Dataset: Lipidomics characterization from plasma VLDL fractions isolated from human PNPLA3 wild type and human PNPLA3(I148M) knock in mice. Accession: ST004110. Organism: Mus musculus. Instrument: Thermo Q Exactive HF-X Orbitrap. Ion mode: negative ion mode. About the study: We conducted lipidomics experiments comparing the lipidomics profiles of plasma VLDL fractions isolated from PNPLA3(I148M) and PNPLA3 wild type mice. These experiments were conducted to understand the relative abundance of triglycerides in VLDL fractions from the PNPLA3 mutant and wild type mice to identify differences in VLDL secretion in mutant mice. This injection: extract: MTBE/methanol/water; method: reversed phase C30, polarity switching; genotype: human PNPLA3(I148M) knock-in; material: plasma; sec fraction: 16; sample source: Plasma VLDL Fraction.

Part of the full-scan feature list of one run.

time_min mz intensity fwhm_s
1.54 486.9517 4.3e4 6
1.57 223.7979 8.6e4 48
1.58 222.8975 7.3e4 62
1.58 224.8949 5.0e4 7
1.60 248.9372 8.6e4 5
1.60 334.0261 4.9e4 7
1.61 293.1401 8.6e4 10
1.61 552.9425 4.5e4 17
1.63 349.8732 6.5e4 46
1.63 249.9637 5.7e4 15
1.64 236.9296 1.7e5 15
1.64 298.1565 7.4e4 10
1.64 285.9092 6.3e4 15
1.64 239.0670 6.1e4 22
1.64 316.9611 4.4e4 13
1.66 289.0874 1.1e5 10
1.67 224.8619 1.0e5 19
1.69 297.9852 4.9e4 17
1.70 304.9143 5.6e4 9
1.72 249.9638 4.7e4 14
1.72 534.9319 4.3e4 7
1.75 250.9805 5.3e4 28
1.81 550.9446 6.1e4 7
1.81 556.8721 4.4e4 4
1.81 380.9309 4.4e4 7
1.82 492.8560 4.9e4 16
1.84 248.9388 1.8e5 5
1.84 456.8977 6.4e4 13
1.85 272.8988 8.0e4 142
1.87 262.9894 6.7e4 66
1.87 285.9095 5.9e4 14
1.87 552.9423 5.7e4 13
1.87 249.9636 4.1e4 8
1.88 224.8570 5.2e4 5
1.90 248.9447 2.1e5 6
1.90 212.9648 7.1e4 81
1.93 486.9523 4.3e4 22
1.94 309.1743 1.2e5 11
1.94 624.8589 5.3e4 31
1.96 249.0027 1.8e5 6
1.96 542.8529 4.9e4 30
1.96 590.8982 4.4e4 7
1.97 249.2139 6.0e4 16
1.97 200.9189 4.4e4 10
1.99 251.0916 5.6e4 11
1.99 346.1452 5.5e4 9
1.99 334.0262 5.3e4 17
2.00 362.9707 1.7e5 10
2.02 239.9028 4.9e4 6
2.03 248.7296 7.2e4 23
2.03 245.9889 4.6e4 25
2.06 283.1916 7.9e4 14
2.06 371.8763 5.6e4 12
2.06 514.8939 5.2e4 18
2.08 249.0062 2.0e5 15
2.08 353.2008 7.9e4 14
2.09 304.9144 6.6e4 23
2.09 301.5261 4.3e4 36
2.11 392.8195 4.4e4 18
2.12 248.9372 1.0e5 10
2.12 421.2270 6.9e4 13
2.14 248.9494 1.7e5 15
2.14 349.8733 5.5e4 20
2.14 249.9639 4.6e4 15
2.17 244.0551 6.1e4 14
2.17 844.9475 5.3e4 24
2.19 224.8957 8.5e4 5
2.19 486.9523 5.9e4 5
2.22 204.9564 5.1e4 20
2.22 656.8224 4.9e4 7
2.24 540.9236 4.6e4 15
2.24 239.0671 4.3e4 13
2.28 331.9730 5.2e4 58
2.28 542.8533 4.2e4 13
2.31 392.8196 6.1e4 15
2.31 316.0962 4.9e4 12
2.32 249.9640 5.2e4 15
2.34 460.8921 5.5e4 8
2.34 272.0508 4.6e4 7
2.35 297.1532 4.5e4 11
2.35 522.9095 4.2e4 6
2.37 347.8758 7.2e4 33
2.38 222.8976 7.3e4 31
2.40 249.1187 7.0e4 24
2.40 294.9538 4.9e4 4
2.40 534.9312 4.7e4 25
2.41 486.9520 5.1e4 13
2.41 380.9310 4.4e4 33
2.44 248.8302 7.6e4 43
2.44 243.0604 4.8e4 15
2.46 357.9045 5.7e4 49
2.46 356.8885 5.2e4 21
2.46 393.9431 4.6e4 31
2.47 556.8711 4.7e4 14
2.49 249.9637 4.5e4 10
2.49 301.5251 4.4e4 14
2.50 339.9044 1.3e5 157
2.50 249.1170 5.7e4 11
2.50 652.8285 4.7e4 7
2.50 244.0552 4.2e4 12
2.52 480.9608 5.3e4 19
2.53 534.9312 5.0e4 4
2.55 369.8784 1.1e5 63
2.55 485.1399 8.9e4 13
2.56 204.9564 4.3e4 17
2.58 248.9493 1.5e5 14
2.58 540.9237 4.2e4 13
2.59 346.9973 5.8e4 38
2.59 248.7293 4.7e4 5
2.64 486.9522 5.8e4 5
2.64 244.0553 4.5e4 20
2.65 247.7961 7.1e4 47
2.65 212.9789 5.4e4 38
2.67 250.1590 6.9e4 52
2.68 640.8099 5.7e4 22
2.68 602.8538 5.3e4 11
2.71 249.0066 2.2e5 20
2.71 610.8429 5.2e4 36
2.71 392.8195 5.0e4 12
2.76 380.9310 5.3e4 12
2.76 508.8935 4.7e4 16
2.77 248.9973 1.9e5 67
2.77 371.8764 5.8e4 15
2.78 303.9137 2.3e5 5
2.78 275.1000 1.7e5 5
2.78 227.9066 1.3e5 4
2.78 247.1052 1.2e5 12
2.78 209.9265 1.1e5 4
2.80 424.8887 1.9e5 6
2.80 223.7979 1.7e5 5
2.80 221.8005 1.3e5 6
2.81 272.0509 1.2e5 11
2.81 249.9636 9.1e4 6
2.83 212.9790 6.0e4 12
2.83 201.0990 5.1e4 12
2.84 522.9097 7.0e4 7
2.84 245.9890 4.4e4 7
2.86 540.9234 5.0e4 10
2.87 552.9429 7.4e4 8
2.87 334.0264 4.4e4 24
2.90 362.8760 1.9e5 4
2.90 227.0281 1.4e5 6
2.90 285.9091 1.2e5 13
2.90 378.9327 1.2e5 50
2.90 357.9045 7.2e4 27
2.90 380.9309 5.9e4 12
2.90 492.8560 5.2e4 16
2.92 222.8975 8.4e4 6
2.92 247.7961 6.1e4 30
2.92 486.9522 4.9e4 26
2.92 249.9640 4.8e4 7
2.93 239.9029 9.7e4 14
2.93 273.0339 8.8e4 4
2.93 304.9144 6.2e4 21
2.93 548.8830 5.1e4 11
2.96 480.9606 5.6e4 54
2.98 248.9432 2.3e5 23
2.98 346.9967 7.1e4 12
2.98 279.0098 4.5e4 12
2.99 602.8529 4.7e4 12
3.01 204.9564 4.7e4 14
3.01 294.9541 4.5e4 13
3.01 230.0415 4.5e4 11
3.04 249.0017 2.2e5 6
3.04 239.0671 4.3e4 11
3.05 339.2003 1.5e5 20
3.08 490.8584 4.9e4 21
3.10 334.0265 4.9e4 7
3.11 248.9493 1.5e5 21
3.11 576.8824 4.2e4 11
3.13 248.7296 7.0e4 35
3.13 642.8064 5.6e4 15
3.14 273.0343 1.7e5 5
3.14 452.9231 5.3e4 6
3.16 249.9639 5.6e4 20
3.16 244.0554 5.4e4 29
3.17 304.9142 4.7e4 5
3.19 556.8710 5.2e4 15
3.19 262.9896 4.5e4 13
3.23 212.8816 1.4e5 5
3.23 226.9655 9.1e4 49
3.23 227.9061 7.8e4 8
3.23 356.8886 5.6e4 11
3.25 349.8731 5.7e4 12
3.26 224.8565 1.1e5 39
3.26 249.1203 6.0e4 4
3.28 219.0983 8.7e4 21
3.29 248.9493 1.6e5 10
3.29 576.8827 5.8e4 14
3.31 586.8379 6.4e4 35
3.31 224.8034 5.8e4 30
3.32 249.0058 2.0e5 20
3.32 316.0961 5.6e4 24
3.33 249.9638 6.2e4 8
3.33 230.0414 4.8e4 6
3.35 230.9560 1.1e5 14
3.35 590.8975 4.5e4 25
3.37 513.3695 1.0e5 8
3.37 248.9324 7.9e4 8
3.37 650.4053 6.0e4 10
3.37 212.9105 5.0e4 13
3.37 335.8916 4.9e4 10
3.38 572.3847 2.1e5 10
3.38 249.1167 7.1e4 13
3.38 248.7295 7.0e4 5
3.38 371.1190 6.5e4 15
3.38 641.3785 6.0e4 11
3.38 668.8420 4.9e4 12
3.40 542.8534 6.4e4 37
3.40 638.8130 5.8e4 19
3.40 492.8560 5.7e4 32
3.40 251.0917 5.3e4 8
3.40 357.9044 5.2e4 9
3.41 248.8276 6.4e4 5
3.41 616.8700 4.8e4 13
3.43 556.8717 6.0e4 11
3.43 294.9538 6.0e4 20
3.44 250.1590 6.9e4 55
3.44 249.9639 5.8e4 8
3.44 548.8832 4.6e4 9
3.46 640.8100 7.9e4 51
3.46 243.0604 4.5e4 23
3.49 582.8824 5.1e4 7
3.49 452.9232 5.0e4 7
3.49 393.9434 4.6e4 17
3.50 224.8606 9.0e4 15
3.50 249.1200 5.4e4 11
3.50 222.8976 4.3e4 9
3.52 210.8837 2.3e5 4
3.52 362.8758 2.1e5 5
3.52 348.8587 1.7e5 5
3.52 304.9144 9.2e4 19
3.52 242.1765 8.6e4 17
3.52 392.8196 7.6e4 8
3.53 484.3321 6.8e4 7
3.53 349.8731 4.6e4 13
3.55 321.2105 8.1e4 10
3.56 256.9553 1.1e5 10
3.58 249.0024 1.9e5 6
3.58 346.9974 7.0e4 42
3.58 514.8935 6.4e4 25
3.58 249.9639 4.6e4 9
3.61 239.9026 5.9e4 17
3.61 316.9611 4.6e4 10
3.62 556.8713 6.4e4 25
3.64 350.2707 1.8e5 8
3.65 244.1140 4.5e4 12
3.67 249.0061 2.3e5 7
3.67 248.9494 1.9e5 12
3.67 642.8070 7.9e4 62
3.67 248.7304 6.8e4 15
3.68 371.8762 4.8e4 49
3.70 371.1187 5.3e4 13
3.70 616.8704 5.1e4 4
3.70 506.8723 5.0e4 38
3.71 534.9313 6.7e4 38
3.71 253.0825 4.6e4 11
3.73 248.9972 1.9e5 5
3.74 227.9064 6.6e4 10
3.76 249.9639 4.9e4 6
3.76 380.9313 4.3e4 9
3.77 248.9283 7.1e4 7
3.79 249.1201 6.2e4 12
3.80 224.8570 1.1e5 24
3.80 272.8987 4.7e4 13
3.80 249.9637 4.5e4 9
3.82 279.0099 4.9e4 5
3.85 494.8528 6.1e4 23
3.85 272.0506 5.3e4 13
3.86 257.9394 1.8e5 4
3.86 244.0554 6.9e4 20
3.86 588.8352 5.1e4 13
3.88 658.8195 6.6e4 51
3.88 243.0606 5.7e4 13
3.88 316.9608 5.1e4 12
3.88 301.5251 4.1e4 14
3.89 249.0025 2.1e5 11
3.89 248.9494 2.0e5 12
3.89 680.4152 1.6e5 13
3.89 586.8376 6.0e4 13
3.91 247.7961 6.1e4 35
3.94 204.9563 4.7e4 4
3.95 460.8918 5.5e4 54
3.97 325.1845 1.6e5 4
3.97 261.1207 1.5e5 5
3.97 311.1693 1.4e5 8
3.97 242.1765 1.3e5 4
3.97 247.1054 1.2e5 4
3.97 472.9114 7.4e4 27
3.97 316.0962 5.6e4 27
3.97 200.9188 5.3e4 7
3.97 297.1533 4.7e4 5
4.00 357.9046 6.7e4 6
4.00 602.8534 6.2e4 22
4.00 371.8764 5.8e4 8
4.00 490.8588 5.4e4 11
4.01 248.9399 1.9e5 4
4.01 844.9482 5.9e4 25
4.01 262.9896 5.7e4 49
4.01 349.8737 5.3e4 10
4.02 249.1186 7.8e4 22
4.04 249.9638 5.2e4 13
4.05 362.9415 6.6e4 12
4.07 456.8978 8.5e4 47
4.08 467.9486 4.7e4 10
4.08 239.0671 4.2e4 13
4.11 508.8931 7.5e4 29
4.11 494.8525 5.7e4 9
4.13 460.8918 5.7e4 12
4.14 249.0092 1.2e5 9
4.14 247.7961 7.5e4 21
4.14 556.8707 6.7e4 9
4.16 248.9425 2.0e5 12
4.16 230.9559 6.7e4 40
4.16 249.9637 5.4e4 9
4.20 248.9493 1.7e5 19
4.20 490.8587 6.5e4 8
4.20 582.8827 4.8e4 7
4.22 522.9101 7.8e4 19
4.22 229.0081 7.6e4 29
4.22 248.7299 6.8e4 7
4.22 540.9239 6.1e4 65
4.22 542.8534 5.8e4 52
4.23 249.0026 1.9e5 7
4.23 756.9440 4.5e4 5
4.23 334.0266 4.4e4 13
4.25 249.9639 6.0e4 6
4.25 548.8827 4.4e4 17
4.26 588.8354 7.5e4 37
4.28 248.9447 2.1e5 6
4.28 506.8727 6.0e4 28
4.29 249.0071 2.3e5 9
4.29 466.9450 8.7e4 15
4.29 253.1451 4.6e4 11
4.31 212.8817 1.1e5 12
4.31 346.9974 6.3e4 21
4.31 347.8758 6.0e4 8
4.31 223.7977 5.1e4 6
4.31 392.8197 5.0e4 9
4.34 338.2707 1.8e5 7
4.34 582.9087 7.9e4 82
4.34 658.8196 6.9e4 19
4.34 248.8265 6.5e4 9
4.34 301.5242 6.0e4 7
4.34 494.8528 5.5e4 29
4.35 634.8808 5.9e4 29
4.35 239.9027 4.5e4 10
4.37 576.8829 5.2e4 21
4.38 249.9634 5.0e4 8
4.41 248.8298 8.5e4 69
4.43 208.0726 5.9e4 8
4.43 415.9242 4.4e4 5
4.44 304.9143 6.2e4 6
4.46 262.9896 7.1e4 23
4.46 542.8530 6.1e4 9
4.46 505.9036 5.1e4 4
4.47 248.9973 2.1e5 45
4.47 249.1151 6.0e4 12
4.47 480.9610 5.7e4 10
4.47 642.8067 5.5e4 12
4.49 470.9130 4.7e4 7
4.52 530.9345 5.9e4 8
4.55 586.8379 8.0e4 44
4.55 230.0414 5.9e4 13
4.55 301.5252 4.6e4 6
4.56 248.9414 2.3e5 19
4.56 514.8939 7.6e4 64
4.56 616.8699 6.7e4 17
4.58 249.9639 5.9e4 12
4.58 576.8828 5.7e4 9
4.58 243.0605 4.6e4 8
4.61 346.9974 7.3e4 22
4.61 294.9537 5.7e4 12
4.61 414.9851 5.1e4 9
4.61 201.0988 4.4e4 21
4.61 371.1190 4.2e4 12
4.61 440.8892 4.2e4 11
4.62 326.2702 1.1e5 10
4.62 634.8804 5.8e4 28
4.62 590.8977 5.4e4 29
4.62 353.9545 5.4e4 11
4.62 452.9232 4.9e4 32
4.63 231.0485 5.4e4 4
4.63 212.9647 4.6e4 6
4.66 506.8720 6.4e4 21
4.66 247.7961 6.4e4 12
4.66 504.8770 4.6e4 12
4.68 556.8708 6.6e4 76
4.68 480.9606 5.9e4 20
4.69 249.9636 5.1e4 6
4.71 587.9062 5.5e4 11
4.72 334.0264 6.1e4 21
4.72 638.8119 5.1e4 6
4.74 248.9493 2.1e5 29
4.74 212.8818 5.2e4 17
4.74 584.8407 4.9e4 22
4.77 224.8592 1.2e5 53
4.77 440.8901 4.3e4 5
4.78 540.9237 5.3e4 5
4.78 243.0604 5.3e4 14
